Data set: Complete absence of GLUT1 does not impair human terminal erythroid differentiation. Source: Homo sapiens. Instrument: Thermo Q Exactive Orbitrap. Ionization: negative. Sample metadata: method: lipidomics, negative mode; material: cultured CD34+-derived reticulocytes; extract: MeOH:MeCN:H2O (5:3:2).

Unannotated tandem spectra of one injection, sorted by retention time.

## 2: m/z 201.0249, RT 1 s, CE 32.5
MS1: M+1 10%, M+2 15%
# large (25-100%)
59.0123
# medium (5-25%)
157.0343 158.8918 201.0247
# small (0-5%)
99.9242 159.0139

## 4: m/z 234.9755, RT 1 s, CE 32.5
# large (25-100%)
59.0124
# medium (5-25%)
207.9521
# small (0-5%)
148.9373

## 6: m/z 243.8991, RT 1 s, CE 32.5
# large (25-100%)
61.9869 197.9055
# medium (5-25%)
243.8989
# small (0-5%)
141.0716 217.2401

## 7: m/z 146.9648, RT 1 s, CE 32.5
# large (25-100%)
61.9869

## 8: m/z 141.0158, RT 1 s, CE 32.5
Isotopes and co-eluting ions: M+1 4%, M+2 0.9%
# large (25-100%)
59.0123

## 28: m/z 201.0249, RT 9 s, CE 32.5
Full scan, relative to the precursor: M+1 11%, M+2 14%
# large (25-100%)
59.0124
# medium (5-25%)
157.0347 158.8917 201.0248
# small (0-5%)
99.9243 159.0146

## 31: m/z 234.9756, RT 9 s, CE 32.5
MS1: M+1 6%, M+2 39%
# large (25-100%)
59.0123
# medium (5-25%)
207.9518
# small (0-5%)
148.9390

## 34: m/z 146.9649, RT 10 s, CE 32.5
# large (25-100%)
61.9869

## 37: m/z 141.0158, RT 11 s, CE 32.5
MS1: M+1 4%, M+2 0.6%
# large (25-100%)
59.0124

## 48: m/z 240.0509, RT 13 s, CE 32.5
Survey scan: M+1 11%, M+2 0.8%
# large (25-100%)
110.0233
# medium (5-25%)
128.0340
# small (0-5%)
111.0073

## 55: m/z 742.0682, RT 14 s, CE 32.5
# large (25-100%)
92.0996 92.9266 136.1175 139.1391 169.1369

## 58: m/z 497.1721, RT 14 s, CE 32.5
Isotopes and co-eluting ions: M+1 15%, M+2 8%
# large (25-100%)
237.0911
# small (0-5%)
79.9562 94.9234 497.1728

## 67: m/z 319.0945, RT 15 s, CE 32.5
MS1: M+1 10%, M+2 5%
# large (25-100%)
94.9236 237.0910
# medium (5-25%)
92.9266 96.9207
# small (0-5%)
79.9557 236.8653

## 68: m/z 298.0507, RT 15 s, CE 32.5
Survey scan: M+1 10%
# large (25-100%)
238.0941
# medium (5-25%)
240.0897 298.0498
# small (0-5%)
79.9561

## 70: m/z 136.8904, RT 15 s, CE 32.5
# large (25-100%)
78.9575 136.8905
# medium (5-25%)
93.0331 93.0442
# small (0-5%)
78.9174 99.9242

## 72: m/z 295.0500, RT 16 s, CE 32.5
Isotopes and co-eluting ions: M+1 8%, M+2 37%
# large (25-100%)
237.0910
# medium (5-25%)
94.9236 295.0502
# small (0-5%)
79.9563 92.9265

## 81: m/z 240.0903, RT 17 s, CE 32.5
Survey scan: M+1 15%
# large (25-100%)
240.0899
# medium (5-25%)
59.0124 60.0156 81.9517 110.0234 142.0192
# small (0-5%)
71.0123 81.9599 196.0652 224.0279

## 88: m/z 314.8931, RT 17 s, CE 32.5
# large (25-100%)
92.9265
# medium (5-25%)
59.0123 78.9576 116.9714 118.9680 216.9276
# small (0-5%)
92.1014 141.0160 150.8856

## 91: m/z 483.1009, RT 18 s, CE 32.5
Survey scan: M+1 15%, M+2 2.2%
# large (25-100%)
237.0910
# medium (5-25%)
319.0943
# small (0-5%)
59.0123 94.9235

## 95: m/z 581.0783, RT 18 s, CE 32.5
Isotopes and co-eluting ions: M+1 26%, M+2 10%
# large (25-100%)
237.0912
# medium (5-25%)
59.0123 94.9235 141.0155 319.0945
# small (0-5%)
67.0289 70.9685 101.0197 142.8219 237.1155 281.8861 298.2329 459.4351

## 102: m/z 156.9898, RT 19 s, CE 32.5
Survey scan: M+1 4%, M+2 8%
# large (25-100%)
59.0123
# small (0-5%)
96.9681

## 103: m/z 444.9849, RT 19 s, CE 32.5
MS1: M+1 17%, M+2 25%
# large (25-100%)
116.9711
# medium (5-25%)
59.0123 141.0156
# small (0-5%)
78.9575 92.0996 92.9266 198.9760 280.8943

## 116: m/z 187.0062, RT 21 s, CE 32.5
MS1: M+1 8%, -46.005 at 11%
# large (25-100%)
79.9559 107.0489 187.0059
# medium (5-25%)
80.9641 92.0980 125.0956 131.8915 163.8999

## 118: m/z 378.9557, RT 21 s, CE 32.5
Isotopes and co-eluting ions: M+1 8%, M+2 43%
# large (25-100%)
116.9711
# medium (5-25%)
59.0123 92.9266 141.0153 237.0914

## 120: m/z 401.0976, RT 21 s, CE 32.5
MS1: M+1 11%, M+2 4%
# large (25-100%)
237.0910
# medium (5-25%)
94.9238
# small (0-5%)
59.0122 92.0987 319.0946

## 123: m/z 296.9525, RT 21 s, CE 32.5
# large (25-100%)
116.9710 237.0910
# medium (5-25%)
59.0122 78.9576 92.1020 92.9265 141.0151 239.0874
# small (0-5%)
220.0320

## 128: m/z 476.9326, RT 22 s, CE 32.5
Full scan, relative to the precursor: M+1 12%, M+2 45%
# large (25-100%)
116.9711 237.0912
# medium (5-25%)
59.0124 92.9270 141.0159 202.1957 307.7506 316.7389 443.6772

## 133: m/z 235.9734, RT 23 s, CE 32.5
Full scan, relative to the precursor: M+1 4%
# large (25-100%)
59.0123
# medium (5-25%)
154.0108 191.9832 208.9495
# small (0-5%)
84.8638 162.8463 221.9987

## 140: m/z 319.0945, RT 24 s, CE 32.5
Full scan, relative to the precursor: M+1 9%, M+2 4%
# large (25-100%)
237.0910
# small (0-5%)
79.9560 94.9234

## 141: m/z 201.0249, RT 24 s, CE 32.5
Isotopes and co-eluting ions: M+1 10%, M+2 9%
# large (25-100%)
59.0123 78.9575
# medium (5-25%)
118.9681 157.0345 201.0249
# small (0-5%)
158.8923 159.0139

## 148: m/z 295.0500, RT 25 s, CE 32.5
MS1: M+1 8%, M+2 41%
# large (25-100%)
237.0911
# medium (5-25%)
295.0497
# small (0-5%)
79.9562 94.9237 237.1154 283.0616

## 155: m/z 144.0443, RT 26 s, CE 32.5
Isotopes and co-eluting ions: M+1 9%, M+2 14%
# large (25-100%)
144.0443
# medium (5-25%)
61.9869
# small (0-5%)
51.0709 58.0284 59.0123 68.9111 85.0027 137.9092 139.0248

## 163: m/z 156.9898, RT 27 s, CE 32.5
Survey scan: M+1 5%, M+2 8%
# large (25-100%)
59.0123
# medium (5-25%)
96.9681
# small (0-5%)
78.9575

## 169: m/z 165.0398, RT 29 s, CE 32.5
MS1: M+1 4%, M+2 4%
# large (25-100%)
149.0084
# medium (5-25%)
74.9892 165.0399
# small (0-5%)
83.0236 91.0207 92.9997 138.0548

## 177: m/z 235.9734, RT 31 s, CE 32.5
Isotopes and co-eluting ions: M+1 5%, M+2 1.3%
# large (25-100%)
59.0123
# medium (5-25%)
191.9827
# small (0-5%)
154.0109 208.9497

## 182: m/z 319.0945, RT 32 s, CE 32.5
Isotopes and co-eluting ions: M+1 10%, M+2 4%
# large (25-100%)
237.0909
# small (0-5%)
59.0123 79.9557 124.8363

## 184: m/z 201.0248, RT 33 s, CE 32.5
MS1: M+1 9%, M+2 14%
# large (25-100%)
59.0124
# medium (5-25%)
157.0347 201.0249
# small (0-5%)
78.9575 158.8919 159.0134

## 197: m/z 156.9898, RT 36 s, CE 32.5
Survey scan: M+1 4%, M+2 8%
# large (25-100%)
59.0123
# small (0-5%)
96.9679 113.9245

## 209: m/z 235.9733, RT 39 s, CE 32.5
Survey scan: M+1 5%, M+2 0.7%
# large (25-100%)
59.0123
# medium (5-25%)
191.9829
# small (0-5%)
208.9497

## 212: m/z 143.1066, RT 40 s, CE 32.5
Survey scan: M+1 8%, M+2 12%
# large (25-100%)
143.1065
# medium (5-25%)
59.0123 61.0166 85.0029
# small (0-5%)
57.0329 71.0123 71.0485 74.1046 83.0485 85.0280 97.0642 99.0799 115.9195 125.0342

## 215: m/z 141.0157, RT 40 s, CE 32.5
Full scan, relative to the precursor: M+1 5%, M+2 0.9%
# large (25-100%)
59.0123

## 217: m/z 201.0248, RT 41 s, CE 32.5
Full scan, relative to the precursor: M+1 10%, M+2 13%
# large (25-100%)
59.0123
# medium (5-25%)
157.0347 201.0248
# small (0-5%)
158.8920 159.0138

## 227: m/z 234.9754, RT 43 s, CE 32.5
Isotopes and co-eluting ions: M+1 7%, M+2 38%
# large (25-100%)
59.0124
# medium (5-25%)
207.9514
# small (0-5%)
131.9713 148.9373 205.0645

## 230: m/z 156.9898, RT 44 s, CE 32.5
# large (25-100%)
59.0123
# small (0-5%)
96.9682 113.0957 113.9245 139.0751

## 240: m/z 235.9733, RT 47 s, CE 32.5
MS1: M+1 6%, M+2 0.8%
# large (25-100%)
59.0123
# medium (5-25%)
191.9831
# small (0-5%)
208.9495

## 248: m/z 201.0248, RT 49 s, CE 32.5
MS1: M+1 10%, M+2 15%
# large (25-100%)
59.0123
# medium (5-25%)
157.0345 201.0250
# small (0-5%)
158.8924 159.0134

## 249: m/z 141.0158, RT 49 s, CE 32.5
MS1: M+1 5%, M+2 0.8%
# large (25-100%)
59.0123

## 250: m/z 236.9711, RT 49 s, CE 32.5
# large (25-100%)
59.0123 79.9558
# medium (5-25%)
60.0157 106.9793
# small (0-5%)
139.9338 162.8920 194.9810 206.7710 209.9477

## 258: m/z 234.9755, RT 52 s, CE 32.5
# large (25-100%)
59.0123
# medium (5-25%)
207.9514
# small (0-5%)
148.9379

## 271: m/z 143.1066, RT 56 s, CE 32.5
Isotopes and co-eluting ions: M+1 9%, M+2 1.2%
# large (25-100%)
143.1065
# medium (5-25%)
85.0028
# small (0-5%)
59.0124 61.0165 71.0487 83.0486 99.0800 115.9192 125.0959

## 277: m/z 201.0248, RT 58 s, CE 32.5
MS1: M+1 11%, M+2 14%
# large (25-100%)
59.0123
# medium (5-25%)
157.0343 201.0248
# small (0-5%)
159.0138
